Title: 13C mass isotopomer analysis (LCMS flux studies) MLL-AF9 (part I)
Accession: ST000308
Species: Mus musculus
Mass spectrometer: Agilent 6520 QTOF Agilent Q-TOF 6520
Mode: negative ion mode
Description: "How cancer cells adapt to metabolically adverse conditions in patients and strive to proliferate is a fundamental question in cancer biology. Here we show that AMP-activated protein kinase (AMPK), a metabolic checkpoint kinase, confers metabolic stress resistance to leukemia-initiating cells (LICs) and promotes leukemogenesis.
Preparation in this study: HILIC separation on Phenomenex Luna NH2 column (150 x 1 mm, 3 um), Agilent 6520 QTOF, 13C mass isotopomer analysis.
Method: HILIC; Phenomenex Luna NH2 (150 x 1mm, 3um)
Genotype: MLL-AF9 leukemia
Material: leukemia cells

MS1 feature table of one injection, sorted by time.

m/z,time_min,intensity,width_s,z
598.502,7.81,3.8e3,29,-
892.594,7.81,2.5e3,39,-
417.999,7.81,2.1e3,33,-
399.052,7.81,2.1e3,107,-
610.487,7.81,1.6e3,74,1
631.138,7.83,4.3e3,22,-
917.604,7.83,2.4e3,35,1
646.046,7.83,2.3e3,20,-
466.164,7.83,1.3e3,8,-
966.585,7.83,1.3e3,28,1
830.290,7.83,1.2e3,78,-
910.554,7.84,4.3e3,69,-
819.591,7.84,3.0e3,7,-
771.062,7.84,3.0e3,16,-
506.123,7.84,2.6e3,23,-
502.090,7.84,1.7e3,14,-
872.562,7.84,1.2e3,21,-
624.065,7.86,5.4e3,15,1
756.154,7.86,2.7e3,19,-
876.093,7.86,1.6e3,16,-
841.573,7.88,5.7e3,38,-
874.094,7.88,3.7e3,14,-
374.036,7.88,2.4e3,15,-
523.029,7.88,2.0e3,19,-
653.116,7.88,1.8e3,33,-
251.101,7.88,1.5e3,16,-
778.135,7.88,1.4e3,26,-
501.068,7.89,4.8e3,9,-
537.005,7.89,2.2e3,19,-
638.208,7.89,2.0e3,148,-
895.586,7.89,1.4e3,37,-
896.074,7.91,1.9e3,13,-
881.168,7.91,1.6e3,18,1
286.976,7.93,5.2e3,30,-
79.957,7.93,4.4e3,28,-
273.000,7.93,3.1e3,30,-
992.602,7.93,1.7e3,21,-
855.577,7.93,1.3e3,15,-
401.047,7.93,1.2e3,70,-
677.542,7.94,2.2e3,16,-
528.106,7.94,1.7e3,32,-
328.962,7.94,1.2e3,39,-
913.568,7.94,1.2e3,69,-
893.601,7.96,2.8e3,33,1
317.117,7.96,1.2e3,9,-
854.601,7.98,1.8e3,53,-
368.242,7.98,1.6e3,18,-
811.523,7.99,2.2e3,61,-
821.598,7.99,2.2e3,14,-
762.536,7.99,2.0e3,12,1
271.095,8.01,3.1e3,24,1
183.962,8.03,3.1e3,44,-
750.543,8.03,2.3e3,42,-
870.581,8.03,1.8e3,52,-
646.454,8.04,2.3e3,43,-
839.541,8.04,1.6e3,48,-
865.560,8.04,1.5e3,53,-
619.433,8.06,3.7e3,40,1
249.974,8.06,1.3e3,44,-
749.532,8.08,4.1e3,46,-
697.172,8.08,1.3e3,50,-
645.449,8.09,4.6e3,39,-
912.568,8.09,2.7e3,69,-
671.465,8.11,2.4e3,41,1
768.540,8.11,1.2e3,33,-
705.992,8.13,2.9e3,5,-
696.176,8.13,1.4e3,94,-
231.133,8.13,1.3e3,37,-
790.568,8.13,1.2e3,7,-
911.563,8.14,5.1e3,71,-
807.524,8.14,4.0e3,19,-
345.089,8.14,2.5e3,88,-
763.545,8.14,1.4e3,8,-
849.644,8.14,1.2e3,37,-
838.538,8.16,3.4e3,83,-
571.496,8.16,3.1e3,44,-
832.521,8.16,2.1e3,36,-
860.633,8.16,1.7e3,48,-
773.528,8.16,1.3e3,11,-
130.084,8.16,1.2e3,60,-
465.153,8.18,2.2e3,8,-
168.042,8.18,1.3e3,56,-
704.456,8.19,2.3e3,17,-
864.557,8.21,3.9e3,51,-
756.510,8.21,1.4e3,10,-
831.575,8.21,1.3e3,35,-
133.051,8.23,1.3e3,56,-
606.481,8.23,1.2e3,25,-
503.096,8.24,2.1e3,64,-
677.535,8.24,2.0e3,37,-
860.535,8.24,1.4e3,13,-
657.510,8.24,1.2e3,43,-
812.532,8.26,1.8e3,52,-
826.578,8.26,1.3e3,15,-
330.080,8.26,1.2e3,7,-
443.238,8.28,1.7e3,9,-
756.498,8.28,1.5e3,6,-
132.012,8.28,1.3e3,22,-
847.636,8.29,4.9e3,48,1
502.100,8.29,1.9e3,48,-
796.548,8.29,1.3e3,23,-
833.524,8.31,1.5e3,17,-
852.592,8.31,1.3e3,8,-
227.103,8.33,1.9e3,37,-
581.073,8.33,1.3e3,70,-
603.475,8.34,4.7e3,42,1
501.098,8.34,4.1e3,69,-
232.923,8.34,3.4e3,24,-
215.032,8.34,3.2e3,43,-
679.509,8.34,3.2e3,47,-
655.507,8.34,2.5e3,39,1
763.554,8.34,1.6e3,15,-
765.541,8.36,5.7e3,121,-
395.273,8.36,1.2e3,37,-
834.620,8.38,5.6e3,69,-
261.056,8.38,2.3e3,40,-
756.514,8.38,1.3e3,10,-
423.092,8.38,1.3e3,30,-
631.491,8.39,4.2e3,39,1
808.525,8.39,4.1e3,66,-
630.495,8.39,4.0e3,39,-
728.555,8.39,3.0e3,47,1
871.571,8.39,2.3e3,124,-
217.036,8.39,2.2e3,4,-
767.550,8.39,1.9e3,34,-
331.101,8.39,1.6e3,41,-
330.083,8.39,1.4e3,10,-
688.491,8.41,5.1e3,180,-
187.107,8.41,4.6e3,20,-
258.920,8.41,4.0e3,30,-
873.447,8.41,3.6e3,14,1
208.933,8.41,3.1e3,23,-
198.954,8.41,2.2e3,20,-
848.628,8.41,1.8e3,9,-
267.074,8.41,1.5e3,17,-
330.921,8.41,1.4e3,12,-
248.041,8.41,1.3e3,50,-
762.562,8.43,3.4e3,184,-
465.145,8.43,2.3e3,12,-
801.565,8.43,2.0e3,35,-
312.907,8.43,1.8e3,24,-
183.033,8.43,1.6e3,22,-
261.132,8.43,1.3e3,8,-
722.510,8.44,2.2e3,85,-
210.932,8.44,1.7e3,25,-
251.103,8.46,5.6e3,8,-
821.606,8.46,3.2e3,33,-
598.521,8.46,1.8e3,11,-
872.576,8.46,1.7e3,72,-
257.923,8.46,1.2e3,19,-
270.975,8.48,5.0e3,37,1
173.092,8.48,3.3e3,10,-
309.081,8.48,2.3e3,34,-
515.150,8.48,2.3e3,299,-
235.039,8.48,2.1e3,9,-
272.980,8.48,1.7e3,9,-
356.101,8.48,1.7e3,5,-
277.072,8.48,1.5e3,8,-
503.166,8.48,1.4e3,24,-
388.132,8.48,1.3e3,37,-
933.551,8.49,4.6e3,7,1
873.564,8.49,2.9e3,17,1
278.113,8.49,2.7e3,8,-
982.571,8.49,2.5e3,6,-
284.160,8.49,1.9e3,7,-
218.098,8.49,1.7e3,6,-
138.970,8.49,1.3e3,8,-
958.569,8.49,1.2e3,7,-
582.150,8.49,1.2e3,17,-
790.559,8.51,1.5e3,52,1
217.117,8.53,3.5e3,36,-
826.591,8.53,1.2e3,25,-
465.152,8.54,3.0e3,10,-
316.120,8.54,2.2e3,5,-
271.099,8.56,2.3e3,157,-
599.239,8.61,2.2e3,40,-
130.991,8.61,1.4e3,125,-
289.060,8.63,1.6e3,8,-
201.037,8.63,1.4e3,19,-
832.602,8.64,2.4e3,23,1
442.224,8.66,1.9e3,19,-
249.973,8.66,1.2e3,34,-
497.192,8.68,1.7e3,21,-
392.119,8.68,1.5e3,23,-
793.540,8.69,1.2e3,7,-
848.627,8.69,1.2e3,21,-
628.551,8.71,3.1e3,26,-
117.027,8.71,2.4e3,22,-
218.075,8.71,1.7e3,15,-
224.020,8.73,2.3e3,18,-
586.534,8.73,1.6e3,10,-
146.984,8.73,1.4e3,19,-
217.066,8.73,1.4e3,6,-
150.994,8.73,1.4e3,19,-
495.186,8.74,4.1e3,24,1
114.024,8.74,2.4e3,19,-
289.058,8.74,1.9e3,45,-
767.553,8.74,1.3e3,52,-
280.982,8.74,1.2e3,42,-
298.989,8.76,5.5e3,18,-
293.032,8.76,1.4e3,11,-
148.990,8.78,4.3e3,18,-
300.994,8.78,3.3e3,13,-
186.108,8.78,3.0e3,18,-
288.985,8.78,2.9e3,27,-
74.025,8.78,2.4e3,27,-
89.024,8.78,2.2e3,26,-
225.024,8.78,2.1e3,20,-
629.534,8.78,1.9e3,13,-
269.979,8.78,1.2e3,23,-
192.997,8.79,2.2e3,23,-
630.549,8.79,1.6e3,18,-
197.807,8.79,1.5e3,30,-
581.145,8.79,1.3e3,11,-
290.992,8.79,1.3e3,24,-
193.052,8.79,1.2e3,35,-
636.540,8.79,1.2e3,30,1
215.061,8.81,1.7e3,8,-
271.978,8.81,1.4e3,13,-
705.990,8.81,1.2e3,38,-
763.568,8.84,1.7e3,127,-
679.504,8.84,1.6e3,8,-
186.111,8.86,3.2e3,9,-
405.070,8.86,1.8e3,27,-
868.570,8.86,1.2e3,14,-
848.630,8.88,1.5e3,36,-
581.074,8.88,1.5e3,11,-
201.084,8.88,1.3e3,18,-
173.090,8.88,1.2e3,13,-
817.589,8.89,1.2e3,58,-
943.509,8.91,2.0e3,76,1
580.079,8.91,1.3e3,72,-
816.568,8.91,1.2e3,28,-
588.537,8.93,1.3e3,72,1
173.094,8.93,1.2e3,12,-
465.169,8.94,2.7e3,8,-
181.047,8.94,2.2e3,17,-
244.130,8.94,2.1e3,31,-
230.985,8.94,1.3e3,130,-
225.083,8.94,1.3e3,14,-
327.031,8.96,3.2e3,124,1
585.529,8.96,2.0e3,85,-
256.234,8.96,1.2e3,18,-
599.540,8.98,1.7e3,83,-
215.032,8.98,1.7e3,68,-
502.100,8.99,1.3e3,25,-
750.542,8.99,1.2e3,12,-
602.520,8.99,1.2e3,31,-
235.180,9.01,2.0e3,43,-
445.130,9.01,1.7e3,61,-
584.526,9.03,4.1e3,89,-
406.156,9.03,2.1e3,46,-
445.226,9.03,1.2e3,31,-
601.515,9.04,2.4e3,57,-
244.128,9.04,2.0e3,19,-
302.052,9.04,1.5e3,9,-
829.285,9.04,1.3e3,106,-
325.176,9.04,1.2e3,7,-
733.484,9.06,4.5e3,76,1
680.474,9.06,1.5e3,9,-
271.152,9.06,1.4e3,99,-
171.039,9.08,1.7e3,24,-
293.175,9.08,1.3e3,93,-
586.530,9.09,2.5e3,86,1
272.120,9.09,1.6e3,11,-
677.533,9.09,1.3e3,11,-
889.618,9.11,4.9e3,50,1
605.292,9.11,2.0e3,25,-
302.054,9.13,2.4e3,17,-
734.490,9.13,1.8e3,53,-
190.070,9.13,1.3e3,7,-
189.040,9.14,2.3e3,16,-
598.538,9.16,3.6e3,82,-
256.233,9.16,1.3e3,21,-
144.029,9.18,1.2e3,30,-
227.065,9.19,2.3e3,29,-
289.059,9.19,1.8e3,50,-
840.432,9.19,1.2e3,8,-
689.495,9.21,2.6e3,171,-
629.277,9.21,1.8e3,35,-
289.062,9.21,1.4e3,16,-
784.512,9.23,4.8e3,99,1
766.530,9.23,2.1e3,11,-
371.072,9.23,1.5e3,19,-
218.994,9.24,1.7e3,34,-
126.019,9.24,1.7e3,29,-
199.068,9.24,1.4e3,13,-
272.115,9.24,1.2e3,10,-
172.061,9.26,2.3e3,35,-
329.090,9.26,2.0e3,45,-
190.071,9.26,1.3e3,13,-
313.111,9.28,5.1e3,21,-
212.023,9.28,4.8e3,21,-
203.101,9.28,3.2e3,35,-
267.145,9.28,1.4e3,28,-
214.027,9.28,1.3e3,21,-
839.416,9.29,4.7e3,15,-
437.266,9.31,3.9e3,14,1
400.126,9.31,1.2e3,14,-
655.340,9.33,1.7e3,38,-
242.076,9.33,1.2e3,12,-
160.060,9.34,2.4e3,30,-
343.162,9.34,1.7e3,23,-
546.279,9.34,1.7e3,15,-
199.067,9.34,1.5e3,7,-
260.978,9.34,1.3e3,30,-
582.253,9.36,1.9e3,10,1
131.081,9.36,1.6e3,22,-
510.317,9.38,3.0e3,13,1
599.232,9.38,1.7e3,76,1
152.994,9.38,1.6e3,11,-
364.150,9.41,1.7e3,32,-
423.092,9.41,1.5e3,54,-
174.085,9.43,1.7e3,32,-
199.069,9.43,1.7e3,11,-
544.266,9.43,1.5e3,11,-
152.996,9.43,1.4e3,18,-
414.201,9.43,1.2e3,9,-
365.135,9.44,5.1e3,22,1
522.281,9.44,3.7e3,16,1
681.563,9.44,1.7e3,10,-
760.504,9.46,2.2e3,89,-
538.312,9.46,1.8e3,13,1
997.018,9.53,4.2e3,5,-
807.564,9.53,1.3e3,25,-
727.993,9.53,1.3e3,32,-
521.265,9.53,1.2e3,9,-
667.561,9.53,1.2e3,33,-
406.158,9.54,2.0e3,83,-
254.078,9.56,1.8e3,26,-
680.473,9.56,1.8e3,31,-
401.114,9.56,1.3e3,12,-
133.053,9.56,1.2e3,13,-
322.076,9.58,3.7e3,30,-
465.148,9.58,3.1e3,28,1
520.265,9.58,2.7e3,14,-
251.102,9.58,1.7e3,34,-
321.083,9.58,1.6e3,24,-
244.134,9.58,1.2e3,11,-
393.279,9.59,1.2e3,27,-
713.186,9.61,1.7e3,171,-
219.104,9.63,4.0e3,39,1
711.319,9.63,2.8e3,42,1
445.130,9.63,1.7e3,12,-
580.078,9.63,1.3e3,17,-
180.057,9.64,1.5e3,33,-
874.373,9.64,1.4e3,54,1
868.410,9.66,2.4e3,55,-
678.471,9.68,3.5e3,31,-
130.044,9.68,2.9e3,40,-
134.060,9.69,2.2e3,34,-
176.050,9.69,1.9e3,37,-
368.244,9.69,1.4e3,34,-
345.089,9.71,2.7e3,17,-
679.487,9.71,1.9e3,33,-
185.992,9.73,1.6e3,26,-
869.413,9.73,1.3e3,48,-
840.409,9.74,2.2e3,37,1
871.571,9.76,1.4e3,51,-
773.154,9.76,1.3e3,67,-
160.841,9.76,1.3e3,45,-
230.113,9.79,1.6e3,39,-
445.127,9.81,1.8e3,5,-
244.130,9.81,1.5e3,5,-
70.030,9.83,3.1e3,19,-
834.613,9.83,2.2e3,43,-
248.044,9.83,1.4e3,37,-
681.562,9.83,1.4e3,7,-
998.481,9.84,1.5e3,49,-
189.004,9.86,5.5e3,24,-
193.042,9.86,1.6e3,6,-
115.028,9.86,1.3e3,21,-
95.025,9.88,3.2e3,19,-
509.225,9.88,2.6e3,39,-
840.402,9.89,2.2e3,21,-
164.037,9.89,2.1e3,29,-
766.541,9.89,1.7e3,21,-
185.055,9.89,1.3e3,13,-
191.002,9.91,1.9e3,22,-
129.089,9.91,1.6e3,40,-
304.066,9.93,1.2e3,13,-
523.109,9.94,1.4e3,80,-
388.130,9.96,1.3e3,90,-
350.106,9.98,2.5e3,14,-
344.146,9.99,1.9e3,61,-
174.990,10.01,1.2e3,17,-
465.144,10.04,3.5e3,5,-
766.536,10.04,2.0e3,24,-
289.058,10.04,1.8e3,13,-
116.034,10.04,1.7e3,26,-
74.024,10.04,1.4e3,33,-
445.225,10.04,1.4e3,39,-
682.568,10.06,1.2e3,24,-
503.101,10.08,1.9e3,11,-
155.009,10.08,1.3e3,30,-
256.059,10.09,2.4e3,17,-
193.042,10.11,2.4e3,27,-
283.067,10.11,1.3e3,20,-
130.992,10.11,1.2e3,39,-
679.484,10.13,1.3e3,41,-
